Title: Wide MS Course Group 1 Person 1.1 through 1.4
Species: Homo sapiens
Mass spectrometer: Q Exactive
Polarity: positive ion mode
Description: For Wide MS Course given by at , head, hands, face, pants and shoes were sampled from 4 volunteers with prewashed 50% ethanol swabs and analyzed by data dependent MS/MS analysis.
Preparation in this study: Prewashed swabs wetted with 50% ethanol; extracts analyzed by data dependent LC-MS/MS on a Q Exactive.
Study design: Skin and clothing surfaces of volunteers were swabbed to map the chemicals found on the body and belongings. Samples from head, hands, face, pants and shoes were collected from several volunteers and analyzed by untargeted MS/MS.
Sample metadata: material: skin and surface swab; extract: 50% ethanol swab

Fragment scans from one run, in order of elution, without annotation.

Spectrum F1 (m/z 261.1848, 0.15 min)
Main peaks [25-100%]: [261.185]
Other peaks [0-25%]: [149.025, 205.124, 116.054, 170.062, 107.003, 78.894]

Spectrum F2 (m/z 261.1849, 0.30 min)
Main peaks [25-100%]: [261.185]
Other peaks [0-25%]: [149.025, 205.124, 116.054, 133.902, 81.889]

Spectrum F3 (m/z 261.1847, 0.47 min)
Main peaks [25-100%]: [261.185, 149.026]
Other peaks [0-25%]: [205.125, 150.028, 237.970, 132.952, 115.963]

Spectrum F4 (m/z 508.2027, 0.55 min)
Main peaks [25-100%]: [166.086, 120.081]
Other peaks [0-25%]: [167.090, 121.084, 131.049, 149.060, 103.055]

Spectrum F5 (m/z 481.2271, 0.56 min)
Main peaks [25-100%]: [481.225, 120.081, 166.086]
Other peaks [0-25%]: [106.052, 167.092, 121.085, 449.208, 136.063, 183.116, 85.030, 200.992]

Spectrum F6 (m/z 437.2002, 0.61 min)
Main peaks [25-100%]: [437.199]
Other peaks [0-25%]: [120.082, 166.089, 149.024, 405.179, 306.160, 406.186, 420.097, 222.045, 106.051, 136.077, 136.942]

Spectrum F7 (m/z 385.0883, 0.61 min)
Main peaks [25-100%]: [120.081, 166.086]
Other peaks [0-25%]: [176.018, 252.076, 238.020, 385.090, 222.023, 167.092, 339.084, 121.085, 216.980, 367.079, 97.030, 359.070, 237.030, 242.077, 206.979, 86.098, 149.060, 106.051, 238.072, 197.927, 121.852, 85.030]

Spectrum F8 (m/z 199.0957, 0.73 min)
Main peaks [25-100%]: [181.086, 95.050, 140.047, 199.094, 139.075, 99.044, 135.080, 155.070, 123.044, 93.070, 97.065, 154.088, 153.091, 163.077, 109.065, 111.081, 121.065, 128.952, 169.049]
Other peaks [0-25%]: [146.961, 84.960, 100.076, 141.055, 107.086, 85.029, 137.060, 81.071, 84.045]

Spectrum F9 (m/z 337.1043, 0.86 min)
Main peaks [25-100%]: [206.092]
Other peaks [0-25%]: [120.081, 150.068, 245.073, 192.079, 217.077, 296.153, 139.052, 166.054, 125.098, 215.039, 127.039, 256.269, 164.794, 174.039, 185.015]

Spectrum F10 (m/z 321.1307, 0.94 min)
Main peaks [25-100%]: [277.100, 303.142, 233.072, 120.082]
Other peaks [0-25%]: [159.094, 251.083, 116.072, 217.261, 207.058, 86.098, 97.066, 110.072, 279.072, 273.901]

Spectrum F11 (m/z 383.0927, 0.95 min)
Main peaks [25-100%]: [185.045, 225.041, 120.082, 252.076, 223.040, 183.101, 283.075, 203.026, 221.044]
Other peaks [0-25%]: [146.051]

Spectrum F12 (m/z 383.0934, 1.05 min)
Main peaks [25-100%]: [185.042, 221.045, 120.082]
Other peaks [0-25%]: [265.010, 285.080, 84.046, 220.071, 91.925, 97.030, 100.006, 199.065, 225.045, 213.990]

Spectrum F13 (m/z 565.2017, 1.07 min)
Main peaks [25-100%]: [188.071, 205.097]
Other peaks [0-25%]: [146.060, 189.074, 206.103, 159.094, 188.047]

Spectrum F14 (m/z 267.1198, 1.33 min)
Main peaks [25-100%]: [185.083, 209.082, 245.014, 99.045, 95.087, 123.082, 153.056, 125.061, 251.130, 85.030, 244.890, 121.085, 98.977, 81.071, 199.031, 120.082, 109.066, 85.066, 170.059]
Other peaks [0-25%]: [123.045, 95.050, 79.056, 209.119, 105.071, 116.987, 119.087, 84.961, 139.040]

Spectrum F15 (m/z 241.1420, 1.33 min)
Main peaks [25-100%]: [155.073, 181.052, 241.145, 140.049, 193.053, 215.063, 207.066]
Other peaks [0-25%]: [95.051, 99.046, 195.069, 225.076, 123.046, 165.057, 137.060, 109.067, 197.084, 179.073, 180.045, 165.094, 133.031, 194.947, 123.082, 181.089, 95.087, 121.067, 149.098, 91.056, 81.071]

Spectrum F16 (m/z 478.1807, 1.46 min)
Main peaks [25-100%]: [159.076, 176.103, 185.081]
Other peaks [0-25%]: [184.073, 113.072, 209.084, 115.088, 160.082, 263.095, 197.084, 227.095, 194.060, 169.052, 153.057, 167.073, 251.095, 303.089, 281.106, 97.030, 221.084, 115.040, 170.058, 151.040, 87.045, 85.029, 178.065, 116.072]

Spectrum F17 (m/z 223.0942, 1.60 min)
Main peaks [25-100%]: [223.094]
Other peaks [0-25%]: [99.044, 95.050, 165.091, 149.096, 123.081, 155.975, 207.141, 205.122, 119.086, 107.087, 109.065, 93.071, 207.101, 200.972, 201.046, 136.114, 135.082, 177.093, 163.114, 161.098, 177.959, 95.087, 185.083, 125.098, 121.066, 111.082, 163.078]

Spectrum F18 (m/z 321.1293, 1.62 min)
Main peaks [25-100%]: [303.141, 139.040, 99.045]
Other peaks [0-25%]: [233.071, 123.046, 109.066, 241.145, 207.090, 304.150, 151.098, 277.099, 165.092, 305.140, 123.082, 141.093, 89.061, 177.057, 111.082, 181.052, 265.109, 97.066, 116.987, 167.072, 223.135, 163.029, 84.082, 199.896, 118.041]

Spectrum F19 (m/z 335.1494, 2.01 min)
Main peaks [25-100%]: [335.149]
Other peaks [0-25%]: [317.139, 318.142, 188.070, 189.074, 123.082, 149.098, 205.100, 95.051, 86.098, 317.104, 95.087, 146.062, 99.045, 85.066, 109.066, 97.066, 120.082, 147.118, 153.092, 319.141, 107.087, 125.061]

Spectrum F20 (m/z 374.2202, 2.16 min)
Main peaks [25-100%]: [145.068, 95.016, 147.047, 189.094]
Other peaks [0-25%]: [321.172, 77.006, 233.120, 146.070, 191.073, 322.175, 121.032, 190.096, 165.058, 148.049, 89.060, 96.016, 234.123, 277.145]

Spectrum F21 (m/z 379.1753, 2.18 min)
Main peaks [25-100%]: [379.175]
Other peaks [0-25%]: [361.165, 362.167, 363.166, 120.081]

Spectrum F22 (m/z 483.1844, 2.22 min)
Main peaks [25-100%]: [137.060, 303.088, 184.076, 89.061, 87.045, 153.056, 138.065, 335.100, 107.051, 86.098, 109.030, 351.148, 123.045]

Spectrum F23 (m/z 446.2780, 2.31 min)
Main peaks [25-100%]: [147.047, 145.068, 95.016, 189.094, 365.199]
Other peaks [0-25%]: [191.073, 77.006, 235.099, 165.058, 121.032, 366.201, 233.119, 148.048, 146.070, 85.029, 89.060, 277.146, 190.096, 446.277, 133.086, 96.015, 192.075, 117.091, 236.102]

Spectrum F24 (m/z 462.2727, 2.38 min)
Main peaks [25-100%]: [147.047, 95.016, 145.068]
Other peaks [0-25%]: [191.073, 77.006, 189.094, 148.048, 165.058, 121.032, 409.225, 235.099, 192.075, 146.070, 96.015, 89.060, 149.043]

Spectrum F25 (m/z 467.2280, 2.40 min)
Main peaks [25-100%]: [467.228]
Other peaks [0-25%]: [449.217, 450.220, 451.219]

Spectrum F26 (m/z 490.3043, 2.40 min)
Main peaks [25-100%]: [147.047, 95.016, 191.073]
Other peaks [0-25%]: [145.068, 409.225, 77.006, 189.094, 165.058, 121.032, 148.049, 235.099, 410.227, 192.075, 181.049, 490.312, 279.126, 295.133, 89.060]

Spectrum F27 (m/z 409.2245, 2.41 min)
Main peaks [25-100%]: [95.016, 147.047, 77.006, 145.068]
Other peaks [0-25%]: [121.032, 165.058, 191.073, 189.094, 148.049, 96.015, 119.016, 113.027, 409.225, 97.013, 146.071]

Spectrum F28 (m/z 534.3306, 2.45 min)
Main peaks [25-100%]: [147.047, 95.016, 191.073]
Other peaks [0-25%]: [145.068, 77.006, 165.058, 189.094, 148.049, 453.251, 235.099, 121.032, 534.330, 192.075, 454.256, 149.043, 89.060, 96.016]

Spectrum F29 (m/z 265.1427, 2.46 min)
Main peaks [25-100%]: [265.146, 249.112, 99.044]
Other peaks [0-25%]: [93.070, 121.101, 109.065, 159.080, 85.065, 131.086, 149.096, 107.086, 167.107, 127.076, 247.133, 189.127, 231.138, 145.101, 193.086, 187.111, 161.096, 205.122, 189.091, 147.080, 123.081, 191.107, 101.060, 105.070, 171.117]

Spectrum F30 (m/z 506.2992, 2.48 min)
Main peaks [25-100%]: [147.047, 95.016]
Other peaks [0-25%]: [77.006, 191.073, 145.068, 189.094, 148.049, 121.032, 235.099, 165.058, 453.251, 192.075, 149.043, 89.060]

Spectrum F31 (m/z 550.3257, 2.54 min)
Main peaks [25-100%]: [147.047, 95.016, 191.073, 77.006]
Other peaks [0-25%]: [145.068, 189.094, 235.099, 148.049, 165.058, 121.032, 192.075, 497.277, 89.060, 117.091, 96.015, 149.043]

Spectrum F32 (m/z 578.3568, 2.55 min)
Main peaks [25-100%]: [147.047, 95.016, 191.073]
Other peaks [0-25%]: [145.068, 235.099, 77.006, 167.070, 189.094, 165.058, 121.032, 148.049, 497.277, 578.356, 181.049, 192.075, 387.144, 89.060, 173.060, 117.091, 498.280, 146.070, 233.120, 279.125]

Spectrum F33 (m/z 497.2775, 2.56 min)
Main peaks [25-100%]: [95.016, 147.047, 181.049, 77.006]
Other peaks [0-25%]: [145.068, 191.073, 121.032, 165.058, 189.094, 148.049, 96.015, 119.016, 113.027, 89.060, 182.053, 235.099, 146.071, 97.013, 117.091, 149.043, 192.075]

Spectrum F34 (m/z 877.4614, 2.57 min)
Main peaks [25-100%]: [877.461]
Other peaks [0-25%]: [181.052]

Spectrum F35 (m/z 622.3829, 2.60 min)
Main peaks [25-100%]: [147.047, 95.016, 191.073]
Other peaks [0-25%]: [145.068, 77.006, 235.099, 189.094, 165.058, 121.032, 148.049, 541.304, 622.382, 89.060, 192.075, 117.091, 279.125, 96.015, 236.102, 233.120]

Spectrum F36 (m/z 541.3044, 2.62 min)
Main peaks [25-100%]: [137.060, 95.016, 147.047, 163.075, 327.159, 133.065]
Other peaks [0-25%]: [77.006, 145.068, 295.132, 191.073, 189.093, 121.032, 165.058, 151.075, 203.106, 148.048, 328.162, 131.049, 138.063, 164.079, 96.015, 135.080, 263.106, 121.065, 177.091, 296.136, 181.049, 345.169]

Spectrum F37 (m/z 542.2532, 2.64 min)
Main peaks [25-100%]: [137.060, 163.075, 95.016, 327.159, 147.047, 133.065]
Other peaks [0-25%]: [295.133, 138.063, 151.075, 77.006, 145.067, 328.162, 203.106, 164.079, 189.092, 131.049, 191.073, 296.136, 121.032, 263.107, 148.048, 135.080, 151.039, 165.058, 121.065, 177.091, 134.068, 96.015]

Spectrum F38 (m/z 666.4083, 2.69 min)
Main peaks [25-100%]: [147.047, 95.016, 191.073]
Other peaks [0-25%]: [145.068, 77.006, 165.058, 235.099, 189.094, 121.032, 148.049, 89.060, 666.409, 117.091, 585.331, 192.076, 87.045, 133.086, 96.015, 146.071, 279.125, 233.120]

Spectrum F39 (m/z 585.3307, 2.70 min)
Main peaks [25-100%]: [95.016, 147.047]
Other peaks [0-25%]: [77.006, 145.068, 191.073, 121.032, 165.058, 189.094, 148.049, 96.015, 89.060, 119.016, 117.091, 184.073, 151.039, 113.027, 235.099, 192.075, 585.339, 87.045, 97.013, 297.098, 146.070]

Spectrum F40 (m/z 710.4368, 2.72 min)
Main peaks [25-100%]: [147.047, 95.016, 191.073]
Other peaks [0-25%]: [145.068, 77.006, 121.032, 165.058, 235.100, 189.094, 89.060, 148.048, 710.437, 117.091, 192.075, 87.044, 133.086, 119.016, 96.015, 279.126, 629.356]

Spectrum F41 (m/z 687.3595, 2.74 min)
Main peaks [25-100%]: [687.359]
Other peaks [0-25%]: [669.347, 181.049, 670.351, 671.353]

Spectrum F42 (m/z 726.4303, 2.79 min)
Main peaks [25-100%]: [147.047, 95.016, 191.073]
Other peaks [0-25%]: [145.068, 77.006, 165.058, 235.099, 121.032, 189.094, 89.060, 148.049, 117.091, 192.075, 133.086, 87.044, 96.015, 119.016]

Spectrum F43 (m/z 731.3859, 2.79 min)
Main peaks [25-100%]: [731.385]
Other peaks [0-25%]: [713.375, 714.378, 181.049]

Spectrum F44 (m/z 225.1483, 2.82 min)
Main peaks [25-100%]: [207.138, 225.146, 99.044, 137.096, 167.107, 149.096, 123.081, 109.101]
Other peaks [0-25%]: [121.101, 151.114, 107.086, 125.096, 189.127, 208.142, 95.050, 95.086, 109.065, 133.103, 209.157, 119.086, 93.070, 81.070, 161.096, 85.065, 167.070, 165.130, 111.081, 127.075]

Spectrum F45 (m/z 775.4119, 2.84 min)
Main peaks [25-100%]: [775.411]
Other peaks [0-25%]: [757.399, 758.403, 759.414]

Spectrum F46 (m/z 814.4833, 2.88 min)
Main peaks [25-100%]: [147.047, 95.016, 191.073]
Other peaks [0-25%]: [145.068, 77.006, 89.060, 165.058, 235.099, 121.032, 189.094, 148.049, 133.086, 117.091, 87.045, 96.016, 192.075, 119.016, 113.027]

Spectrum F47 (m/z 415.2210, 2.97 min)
Main peaks [25-100%]: [233.078]
Other peaks [0-25%]: [167.070, 234.082, 181.049, 233.056, 173.060, 387.144, 89.061, 205.131, 99.045, 209.117]

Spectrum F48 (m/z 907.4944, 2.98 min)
Main peaks [25-100%]: [907.489]
Other peaks [0-25%]: [137.061, 81.035, 821.770, 889.493, 107.087, 123.045, 167.072, 612.432, 181.051, 94.037, 359.809, 91.927, 123.887, 160.873, 131.087]

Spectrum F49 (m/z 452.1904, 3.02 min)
Main peaks [25-100%]: [255.101, 213.091]
Other peaks [0-25%]: [256.105, 85.029, 214.094, 435.282, 97.030, 127.041, 89.061, 273.112]

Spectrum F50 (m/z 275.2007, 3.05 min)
Main peaks [25-100%]: [149.096, 135.080, 123.081, 109.102, 107.086, 93.071, 147.117, 133.101, 99.044, 119.086, 135.117, 95.086, 121.101, 125.096, 81.070, 241.147, 109.065, 159.117, 105.070, 199.151, 157.101, 97.065, 139.112, 203.127, 107.050, 257.190, 189.127, 145.101]

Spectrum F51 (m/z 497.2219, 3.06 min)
Main peaks [25-100%]: [497.220]
Other peaks [0-25%]: [151.039, 405.191, 137.060, 89.060, 169.050, 185.084, 191.034, 271.096, 152.044, 147.048, 123.045, 139.041, 107.051, 125.061, 109.066, 107.087, 153.056, 167.072, 406.201, 111.045, 133.087, 295.086, 99.045, 181.052, 95.017, 125.097, 191.144]
